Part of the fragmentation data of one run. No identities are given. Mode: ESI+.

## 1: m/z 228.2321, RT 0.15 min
102.0911, 0.02; 228.2323, 1.00

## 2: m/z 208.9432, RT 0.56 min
123.9736, 0.74; 146.0300, 0.52; 151.0394, 0.35; 167.9634, 0.22; 185.9281, 0.35; 186.9656, 0.39; 192.1018, 0.69; 203.9383, 1.00; 204.9283, 0.31; 208.9438, 0.22

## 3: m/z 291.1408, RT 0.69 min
259.1149, 1.00; 260.1183, 0.16; 291.1409, 0.59

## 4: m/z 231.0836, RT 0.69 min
105.9628, 0.03; 126.8951, 0.17; 148.8407, 0.06; 149.9527, 0.03; 189.8671, 0.19; 207.8777, 0.16; 208.9113, 0.10; 208.9547, 0.15; 226.9664, 0.04; 231.0839, 1.00

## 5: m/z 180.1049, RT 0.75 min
96.9952, 0.19; 105.0334, 0.05; 111.9683, 0.09; 116.9716, 0.03; 120.8783, 0.75; 144.0018, 0.03; 157.0179, 0.15; 158.0169, 0.22; 174.9849, 0.04; 180.1050, 1.00

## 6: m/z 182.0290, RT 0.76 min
105.9630, 0.18; 113.9637, 0.83; 116.9661, 0.14; 130.9819, 0.20; 131.9741, 0.32; 141.9586, 0.16; 144.9975, 0.15; 159.0132, 1.00; 159.9693, 0.18; 160.0137, 0.11

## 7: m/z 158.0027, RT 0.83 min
84.9598, 1.00; 97.0076, 0.32; 102.9703, 0.20; 106.9920, 0.31; 113.9637, 0.11; 125.0025, 0.75; 128.9507, 0.25; 130.9820, 0.19; 144.9974, 0.15; 146.9614, 0.16

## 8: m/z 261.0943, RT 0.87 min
205.1222, 0.01; 237.9092, 0.01; 261.0943, 1.00

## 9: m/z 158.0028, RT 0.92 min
78.9972, 0.10; 88.9685, 0.07; 97.0076, 0.44; 106.9920, 0.47; 125.0025, 1.00; 125.9610, 0.07; 128.9507, 0.34; 135.9453, 0.16; 146.9613, 0.23; 153.9559, 0.12

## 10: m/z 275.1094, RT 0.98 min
84.9597, 0.03; 210.9503, 0.03; 211.9276, 0.03; 217.1046, 0.05; 226.8949, 0.03; 234.9517, 0.13; 246.9449, 0.02; 252.8717, 0.02; 257.9673, 0.02; 275.1097, 1.00

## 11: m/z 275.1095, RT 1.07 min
80.0859, 0.02; 84.9597, 0.03; 129.0518, 0.03; 208.8833, 0.04; 210.9517, 0.08; 211.9274, 0.05; 217.1044, 0.04; 226.8939, 0.04; 234.9524, 0.17; 275.1100, 1.00

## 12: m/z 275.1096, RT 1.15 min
84.9596, 0.02; 208.8828, 0.03; 210.9501, 0.05; 211.9276, 0.04; 217.1047, 0.04; 226.8938, 0.08; 234.9521, 0.18; 250.9372, 0.03; 252.8742, 0.02; 275.1098, 1.00

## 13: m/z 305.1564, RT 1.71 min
90.9767, 0.02; 152.0285, 0.01; 155.0823, 0.01; 206.9294, 0.01; 263.9054, 0.10; 305.1564, 1.00

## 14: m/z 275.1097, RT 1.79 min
144.0653, 0.05; 210.9508, 0.05; 211.9273, 0.12; 217.1054, 0.03; 226.8921, 0.03; 232.9283, 0.05; 234.9511, 0.26; 257.7095, 0.03; 275.1097, 1.00

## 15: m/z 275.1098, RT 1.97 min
122.1657, 0.02; 166.0488, 0.02; 210.9511, 0.07; 211.9276, 0.03; 217.1060, 0.03; 226.8933, 0.03; 228.9617, 0.02; 234.9306, 0.02; 234.9508, 0.13; 275.1100, 1.00

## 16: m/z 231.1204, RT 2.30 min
164.9834, 0.05; 173.0206, 0.04; 208.9552, 0.29; 213.9238, 0.03; 226.9661, 0.08; 231.1205, 1.00

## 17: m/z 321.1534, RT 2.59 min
303.1409, 1.00; 304.1440, 0.23; 321.1532, 0.53

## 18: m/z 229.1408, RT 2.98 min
76.0917, 0.01; 211.1265, 0.05; 229.1411, 1.00

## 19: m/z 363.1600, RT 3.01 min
90.9766, 0.06; 149.0231, 0.07; 167.8147, 0.01; 305.1564, 0.22; 306.1591, 0.05; 363.1627, 1.00

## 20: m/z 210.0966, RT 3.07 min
96.0112, 0.04; 120.0476, 1.00; 169.0349, 0.11; 174.0767, 0.07; 192.0870, 0.23; 193.0883, 0.05

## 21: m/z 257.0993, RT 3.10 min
120.9290, 0.01; 140.0679, 0.13; 199.0072, 0.01; 202.0066, 0.01; 210.9243, 0.01; 216.9498, 0.02; 222.8968, 0.01; 232.0227, 0.01; 234.9516, 0.16; 257.0995, 1.00

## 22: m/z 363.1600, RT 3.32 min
90.9768, 0.04; 149.0235, 0.02; 158.9642, 0.01; 305.1564, 0.19; 306.1590, 0.04; 363.1627, 1.00

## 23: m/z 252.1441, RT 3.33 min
103.0753, 0.02; 151.0244, 0.09; 169.0348, 0.38; 170.0353, 0.05; 171.0135, 0.02; 252.1444, 1.00

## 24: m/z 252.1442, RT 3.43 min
151.0240, 0.08; 169.0347, 0.37; 170.0344, 0.05; 171.0139, 0.03; 252.1444, 1.00

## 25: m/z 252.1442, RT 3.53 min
151.0240, 0.08; 169.0347, 0.33; 170.0347, 0.05; 171.0137, 0.03; 252.1444, 1.00

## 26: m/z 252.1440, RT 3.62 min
104.1068, 0.01; 151.0243, 0.07; 169.0347, 0.34; 170.0348, 0.04; 171.0140, 0.03; 252.1443, 1.00

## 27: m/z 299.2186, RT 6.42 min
191.0055, 0.01; 235.2397, 0.01; 236.7979, 0.01; 299.2185, 1.00

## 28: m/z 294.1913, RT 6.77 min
90.9766, 0.19; 165.0399, 0.12; 167.0555, 0.18; 179.0555, 0.08; 183.0505, 0.21; 197.0661, 0.40; 198.0671, 0.08; 262.1646, 0.33; 263.1646, 0.08; 294.1910, 1.00

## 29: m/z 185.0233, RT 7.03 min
79.0211, 0.08; 84.9598, 1.00; 93.0367, 0.13; 95.0161, 0.06; 102.9702, 0.17; 117.9796, 0.08; 143.9968, 0.16; 145.1043, 0.06; 162.0075, 0.16; 163.1150, 0.24

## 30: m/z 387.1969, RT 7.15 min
215.1259, 0.14; 229.1047, 0.04; 287.1459, 1.00; 288.1498, 0.12; 387.1947, 0.49

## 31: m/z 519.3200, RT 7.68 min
89.0597, 0.09; 94.1201, 0.05; 133.0860, 0.04; 137.0415, 0.05; 203.0482, 0.04; 229.1050, 0.07; 287.1447, 0.08; 331.2098, 0.11; 371.6616, 0.06; 519.3159, 1.00

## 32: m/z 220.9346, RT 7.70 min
90.9767, 1.00; 91.0542, 0.11; 119.0492, 0.36; 135.0441, 0.12; 163.0390, 0.23; 163.0753, 0.09; 174.9854, 0.10; 178.1227, 0.36; 198.0012, 0.05

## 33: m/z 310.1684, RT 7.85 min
202.1075, 0.17; 220.1185, 1.00; 221.1201, 0.17; 225.0428, 0.21; 226.0434, 0.04; 286.9204, 0.04; 292.1574, 0.04; 310.1680, 0.30

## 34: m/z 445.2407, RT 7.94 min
229.1054, 0.05; 273.1674, 0.35; 287.1460, 0.18; 345.1882, 1.00; 346.1891, 0.26; 423.0553, 0.34; 445.2388, 0.90

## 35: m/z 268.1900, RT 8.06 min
233.1530, 0.10; 250.1775, 1.00; 251.1821, 0.24; 268.1878, 1.00

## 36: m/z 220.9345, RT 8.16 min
90.9767, 1.00; 91.0541, 0.10; 119.0492, 0.30; 135.0440, 0.07; 163.0391, 0.21; 163.0753, 0.10; 174.9848, 0.11; 178.1228, 0.33; 180.1015, 0.05

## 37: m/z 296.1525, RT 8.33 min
84.9599, 0.15; 174.0768, 0.23; 176.9386, 0.15; 204.9336, 0.21; 206.1027, 0.40; 224.0593, 0.23; 232.9283, 1.00; 250.9387, 0.60; 264.1263, 0.90; 265.1275, 0.28

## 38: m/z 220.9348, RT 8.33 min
90.9768, 1.00; 91.0543, 0.08; 119.0492, 0.38; 135.0442, 0.13; 163.0392, 0.24; 163.0756, 0.08; 174.9856, 0.11; 178.1225, 0.34

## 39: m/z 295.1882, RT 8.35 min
90.9767, 0.14; 158.9644, 0.07; 174.0768, 0.16; 195.1383, 0.04; 206.1029, 0.37; 224.0593, 0.18; 248.0953, 0.11; 264.1265, 1.00; 295.1876, 0.35

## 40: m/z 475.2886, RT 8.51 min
80.9480, 0.02; 89.0600, 0.02; 109.1086, 0.02; 147.1953, 0.02; 184.7891, 0.02; 429.2812, 0.14; 430.2823, 0.03; 434.9189, 0.03; 463.4355, 0.03; 475.2874, 1.00

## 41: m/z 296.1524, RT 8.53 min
174.0765, 0.21; 204.9335, 0.05; 206.1027, 0.41; 207.1044, 0.08; 224.0590, 0.22; 232.9281, 0.23; 248.0950, 0.11; 250.9386, 0.13; 264.1263, 1.00; 265.1271, 0.34

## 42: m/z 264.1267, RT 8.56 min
128.9534, 0.09; 135.0027, 0.02; 174.0766, 0.22; 175.0767, 0.03; 224.0590, 0.44; 225.0600, 0.08; 232.0642, 0.02; 248.0955, 0.17; 249.0954, 0.05; 264.1262, 1.00

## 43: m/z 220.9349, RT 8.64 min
90.9767, 1.00; 91.0543, 0.10; 119.0492, 0.34; 135.0434, 0.10; 163.0392, 0.21; 163.0752, 0.09; 174.9848, 0.08; 178.1225, 0.37

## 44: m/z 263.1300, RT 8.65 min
90.9767, 1.00; 130.1709, 0.61; 153.0527, 0.62; 204.1673, 0.59

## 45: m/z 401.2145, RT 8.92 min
90.9768, 0.04; 306.9287, 0.03; 355.2074, 0.17; 356.2113, 0.03; 401.2148, 1.00

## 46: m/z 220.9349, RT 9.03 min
90.9767, 1.00; 91.0543, 0.13; 119.0492, 0.39; 135.0440, 0.10; 163.0392, 0.27; 163.0750, 0.11; 174.9849, 0.10; 178.1224, 0.32

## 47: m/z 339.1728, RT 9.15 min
224.0645, 0.03; 225.0609, 0.02; 237.0794, 0.04; 238.0799, 0.13; 239.0764, 0.09; 280.1274, 0.01; 309.1266, 0.02; 324.1499, 0.07; 325.1537, 0.03; 339.1726, 1.00

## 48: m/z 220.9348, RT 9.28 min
90.9767, 1.00; 91.0542, 0.13; 119.0492, 0.42; 119.0855, 0.04; 135.0441, 0.14; 163.0391, 0.29; 163.0748, 0.13; 178.1227, 0.47

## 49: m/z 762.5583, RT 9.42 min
89.0598, 0.20; 115.0751, 0.16; 117.0909, 1.00; 158.9645, 0.04; 175.1326, 0.44; 195.9750, 0.04; 226.9516, 0.04; 447.3461, 0.05; 461.7675, 0.05

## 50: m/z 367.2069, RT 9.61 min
81.0700, 0.01; 91.9270, 0.01; 237.0796, 0.02; 336.1841, 0.01; 337.1561, 0.01; 351.1764, 0.01; 352.1829, 0.07; 353.1855, 0.01; 367.2052, 1.00

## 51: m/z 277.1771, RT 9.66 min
213.9232, 0.02; 277.1770, 1.00

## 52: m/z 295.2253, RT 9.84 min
81.0702, 0.05; 90.9767, 1.00; 91.0542, 0.05; 95.0853, 0.05; 105.0334, 0.05; 121.1006, 0.05; 158.9643, 0.52; 226.9510, 0.07; 254.1394, 0.07; 295.2238, 0.59

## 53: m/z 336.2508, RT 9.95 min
250.1771, 0.01; 336.2509, 1.00

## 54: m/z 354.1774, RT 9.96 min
174.0768, 0.07; 224.0591, 0.18; 248.0951, 0.11; 264.1265, 1.00; 265.1276, 0.32

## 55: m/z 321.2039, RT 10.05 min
184.8888, 0.34; 185.8893, 0.09; 199.1692, 0.69; 252.8753, 0.03; 303.2317, 0.03; 321.2031, 1.00

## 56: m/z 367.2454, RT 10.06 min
367.0307, 0.01; 367.2049, 0.11; 367.2456, 1.00

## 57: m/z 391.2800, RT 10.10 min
109.1012, 0.07; 137.0959, 0.11; 149.0234, 1.00; 150.0270, 0.10; 167.0337, 0.12; 175.1479, 0.13; 193.1589, 0.11; 228.1960, 0.34; 236.9731, 0.16; 375.0783, 0.08

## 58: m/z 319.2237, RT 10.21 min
184.8890, 0.05; 304.0266, 0.01; 319.2236, 1.00

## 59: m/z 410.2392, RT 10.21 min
91.0574, 0.20; 225.0430, 0.90; 226.0432, 0.18; 227.0222, 0.16; 320.1877, 0.08; 343.1324, 0.08; 410.2397, 1.00

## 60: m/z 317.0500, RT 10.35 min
83.0491, 0.01; 168.0935, 0.02; 195.0805, 0.02; 205.1012, 0.03; 220.1246, 0.04; 223.1116, 0.03; 275.0056, 0.02; 288.2290, 0.03; 302.0303, 0.02; 317.0533, 1.00

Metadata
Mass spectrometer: Q Exactive
Run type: blank
Method: positive mode
Dataset: Marine DOM Hawaii K-Bay Survey
